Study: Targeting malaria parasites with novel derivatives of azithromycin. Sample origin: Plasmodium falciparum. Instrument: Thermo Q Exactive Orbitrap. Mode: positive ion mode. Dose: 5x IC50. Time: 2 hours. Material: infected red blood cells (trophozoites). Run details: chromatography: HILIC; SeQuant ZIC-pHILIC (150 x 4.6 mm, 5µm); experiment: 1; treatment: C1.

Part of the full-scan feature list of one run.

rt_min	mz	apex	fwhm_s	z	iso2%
27.84	227.084	1.1e5	10	-	-
27.91	730.544	1.9e5	17	-	-
27.92	249.157	1.6e5	10	-	-
27.92	332.258	1.4e5	9	-	-
27.97	401.264	1.5e5	7	-	-
27.97	111.044	1.1e5	11	-	-
28.01	97.684	1.5e5	29	-	-
28.01	163.133	1.5e5	9	-	-
28.04	85.189	1.3e5	32	-	-
28.09	681.456	1.8e5	9	-	-
28.12	249.157	1.5e5	12	-	-
28.12	363.289	1.4e5	11	-	-
28.14	169.876	1.7e5	21	-	-
28.15	92.045	1.1e5	7	-	-
28.17	187.144	1.7e5	11	-	-
28.18	199.169	1.2e5	11	-	-
28.21	326.281	1.5e5	8	-	-
28.23	226.180	1.1e5	14	-	-
28.24	339.756	2.0e5	12	-	-
28.26	340.691	1.7e5	4	-	-
28.26	340.816	1.3e5	7	-	-
28.27	566.929	1.9e5	9	-	-
28.27	332.257	1.4e5	8	-	-
28.27	182.154	7.3e4	5	-	-
28.29	764.639	1.9e5	32	-	-
28.29	150.091	8.5e4	10	-	-
28.29	156.113	6.4e4	7	-	-
28.30	428.424	1.4e5	6	-	-
28.32	340.424	1.5e5	6	-	-
28.32	217.180	1.4e5	6	-	-
28.32	730.544	1.3e5	6	-	-
28.32	348.256	1.3e5	5	-	-
28.34	136.062	1.5e5	23	-	-
28.34	268.104	1.4e5	12	-	-
28.34	152.070	1.4e5	6	-	-
28.34	277.730	1.4e5	4	-	-
28.34	227.129	1.1e5	11	-	-
28.34	256.059	9.5e4	5	-	-
28.35	497.336	1.5e5	15	-	-
28.35	218.154	1.0e5	18	-	-
